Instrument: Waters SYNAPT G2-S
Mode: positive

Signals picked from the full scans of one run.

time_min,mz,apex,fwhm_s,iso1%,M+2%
6.36,253.195,5.9e3,24,-,-
6.36,439.154,5.6e3,21,-,-
6.36,235.131,5.4e3,21,-,-
6.36,165.091,5.3e3,16,-,-
6.44,413.178,2.2e4,17,20,-
6.44,358.259,2.0e4,16,-,-
6.44,237.147,1.0e4,21,-,-
6.44,349.199,6.7e3,21,-,-
6.50,167.086,2.0e6,17,12,-
6.50,165.070,5.0e5,17,-,-
6.50,152.063,2.8e5,17,15,-
6.50,166.076,1.3e5,21,-,-
6.50,155.086,8.7e4,22,-,-
6.50,163.055,3.2e4,21,-,-
6.50,192.081,2.5e4,21,-,-
6.50,476.191,1.7e4,22,-,-
6.50,199.022,1.0e4,63,-,-
6.50,141.070,9.7e3,24,-,-
6.50,169.065,9.3e3,29,-,-
6.50,139.055,8.7e3,26,-,-
6.50,205.089,7.1e3,38,-,-
6.58,302.233,8.7e4,13,18,-
6.58,344.243,6.7e4,17,-,-
6.58,412.284,2.0e4,22,28,-
6.58,435.198,1.4e4,17,25,-
6.58,430.294,1.1e4,33,-,-
6.58,296.126,9.0e3,41,-,-
6.58,201.164,8.9e3,17,-,-
6.58,237.185,8.1e3,24,-,-
6.58,337.252,6.2e3,17,-,-
6.58,425.178,5.8e3,26,-,-
6.64,567.204,1.2e6,17,24,-
6.64,213.091,3.5e4,12,-,-
6.64,153.128,3.4e4,16,-,-
6.64,135.117,2.1e4,17,-,-
6.64,421.146,1.9e4,17,-,-
6.64,177.091,1.1e4,21,-,-
6.64,304.191,1.0e4,24,-,-
6.64,465.247,9.2e3,21,-,-
6.64,391.208,6.8e3,17,-,-
6.64,490.206,6.7e3,21,-,-
6.64,589.186,6.6e3,24,-,-
6.72,204.087,1.5e4,16,-,-
6.72,441.115,1.4e4,16,-,-
6.72,529.261,1.1e4,24,-,-
6.72,437.177,5.5e3,36,-,-
6.78,314.233,1.2e6,12,-,-
6.78,356.243,1.4e5,12,-,-
6.78,338.232,4.4e4,12,-,-
6.78,459.219,2.7e4,17,-,-
6.78,453.209,1.9e4,17,-,-
6.78,451.193,1.3e4,17,26,-
6.78,299.197,1.3e4,17,-,-
6.78,535.250,1.0e4,17,30,-
6.78,151.076,8.9e3,21,-,-
6.78,289.179,6.6e3,21,-,-
6.78,277.141,6.1e3,17,-,-
6.78,379.245,5.3e3,21,-,-
6.84,561.341,3.9e4,16,-,-
6.84,391.135,7.2e3,21,-,-
6.84,589.298,7.2e3,12,-,-
6.84,281.226,6.7e3,34,-,-
6.92,358.259,7.2e5,16,18,-
6.92,567.204,6.1e4,17,27,-
6.92,485.235,3.5e4,17,-,-
6.92,355.263,2.4e4,21,25,-
6.92,441.209,2.3e4,29,23,-
6.92,257.227,1.8e4,17,-,-
6.92,521.272,1.7e4,17,-,-
6.92,351.179,1.7e4,17,-,-
6.92,407.167,1.6e4,13,-,-
6.92,369.152,1.2e4,21,-,-
6.92,453.173,1.1e4,12,-,-
6.92,373.274,9.4e3,41,-,-
6.92,300.159,8.5e3,46,-,-
6.92,291.158,8.2e3,17,-,-
6.92,384.274,7.5e3,17,-,-
6.92,527.211,6.6e3,12,-,-
6.92,323.183,6.0e3,17,-,-
6.99,403.136,3.2e5,13,17,-
6.99,414.300,2.1e5,21,25,-
6.99,159.117,3.9e4,17,12,-
6.99,415.194,1.4e4,17,-,-
6.99,339.268,1.1e4,29,-,-
6.99,179.144,8.8e3,17,-,-
6.99,137.133,7.3e3,13,-,-
6.99,291.120,6.0e3,26,-,-
7.07,328.248,4.5e5,17,-,-
7.07,255.211,1.2e5,17,18,-
7.07,467.152,6.0e4,12,-,-
7.07,209.118,3.9e4,12,-,-
7.07,437.214,3.0e4,24,22,-
7.07,273.222,2.5e4,33,-,-
7.07,479.225,1.3e4,21,-,-
7.07,251.128,1.3e4,21,-,-
7.07,199.148,8.7e3,17,-,-
7.07,215.180,8.3e3,17,-,-
7.07,413.178,7.3e3,17,-,-
7.07,203.180,6.4e3,17,-,-
7.13,479.189,3.3e5,17,-,-
7.13,340.248,2.5e4,13,-,-
7.13,263.164,1.9e4,13,-,-
7.13,439.194,1.6e4,38,-,-
7.13,303.157,1.2e4,17,-,-
7.13,281.175,9.4e3,17,-,-
7.21,365.159,1.8e6,12,18,-
7.21,161.133,1.4e6,16,11,-
7.21,405.152,7.9e5,21,17,3
7.21,787.313,1.1e5,17,36,10
7.21,581.183,1.1e5,12,-,-
7.21,229.120,8.6e4,16,13,-
7.21,347.148,7.5e4,16,-,-
7.21,119.086,6.3e4,16,9,-
7.21,421.125,4.6e4,21,19,9
7.21,301.143,3.9e4,24,-,-
7.21,207.138,2.8e4,16,-,-
7.21,402.143,2.6e4,12,-,-
7.21,273.148,2.5e4,24,-,-
7.21,105.070,2.1e4,16,-,-
7.21,201.127,2.0e4,21,-,-
7.21,593.725,1.8e4,12,-,-
7.21,117.070,1.5e4,16,-,-
7.21,203.143,1.3e4,21,-,-
7.21,319.153,1.3e4,21,-,-
7.21,141.019,1.0e4,16,-,-
7.21,314.127,9.4e3,12,-,-
7.21,597.156,9.0e3,21,-,-
7.21,173.133,8.7e3,21,-,-
7.21,159.029,6.6e3,16,-,-
7.21,118.066,6.5e3,16,-,-
7.21,411.289,6.0e3,25,-,-
7.21,821.250,5.3e3,17,-,-
7.21,818.243,5.2e3,17,-,-
7.27,391.172,2.4e4,21,-,-
7.27,513.266,2.2e4,17,-,-
7.27,443.224,1.6e4,17,-,-
7.27,211.062,7.8e3,21,-,-
7.33,342.264,3.5e4,16,-,-
7.33,809.295,1.1e4,12,35,-
7.33,455.224,9.9e3,21,-,-
7.33,427.134,8.0e3,24,24,-
7.47,416.316,2.5e4,20,-,-
7.47,357.279,2.0e4,25,25,-
7.55,368.279,8.8e3,20,-,-
7.69,209.118,1.9e5,20,-,-
7.69,635.376,6.8e3,17,32,-
7.94,316.321,1.2e4,13,-,-
7.94,421.219,6.1e3,21,-,-
7.94,139.989,5.8e3,113,-,-
8.08,251.102,2.8e5,16,-,-
8.08,260.095,1.7e4,25,-,-
8.08,161.133,1.6e4,16,13,-
8.21,359.240,4.1e4,12,-,-
8.41,332.331,1.1e4,16,29,-
8.68,365.136,2.7e4,16,19,-
8.82,335.126,5.5e3,20,21,-
8.87,301.141,3.6e4,12,-,-
9.09,283.224,1.0e4,20,-,-
9.09,327.251,5.2e3,25,-,-
9.15,331.224,1.1e4,20,-,-
9.35,297.240,1.7e4,21,17,-
9.43,341.266,2.3e4,17,18,-
9.43,385.292,1.1e4,17,-,-
9.43,429.318,6.6e3,21,-,-
9.56,311.256,6.8e4,12,16,-
9.56,170.097,6.6e3,245,-,-
9.56,144.102,6.2e3,96,-,-
9.56,327.230,5.7e3,15,-,-
9.62,355.282,2.2e4,20,21,-
9.62,256.264,1.3e4,12,-,-
9.68,399.307,6.5e3,12,25,-
9.76,282.222,6.5e3,16,24,-
9.82,325.271,1.5e4,12,-,-
9.90,550.628,6.1e3,13,34,-
9.90,369.297,5.5e3,16,-,-
9.95,413.324,5.8e3,16,-,-
10.56,413.266,1.0e4,16,21,-
10.56,429.240,9.9e3,16,22,-
10.56,393.297,5.6e3,12,20,-
10.75,610.183,9.4e3,16,55,39
10.75,631.113,7.0e3,16,63,53
11.22,701.408,8.1e3,12,54,20
12.69,557.094,2.0e4,13,42,42
12.69,536.165,7.1e3,13,52,-
13.15,124.088,2.2e4,25,6,1
13.21,103.956,8.3e3,32,-,-
13.21,102.128,6.6e3,17,-,-
13.29,705.131,5.4e3,12,-,-
13.35,230.140,1.2e4,17,-,-
13.35,165.114,6.0e3,20,-,-
13.41,139.988,1.8e5,20,-,-
13.68,113.964,2.0e4,41,5,-
13.68,141.959,6.8e3,44,-,-
13.76,137.988,2.0e4,36,8,-
13.87,190.933,6.5e3,63,-,-
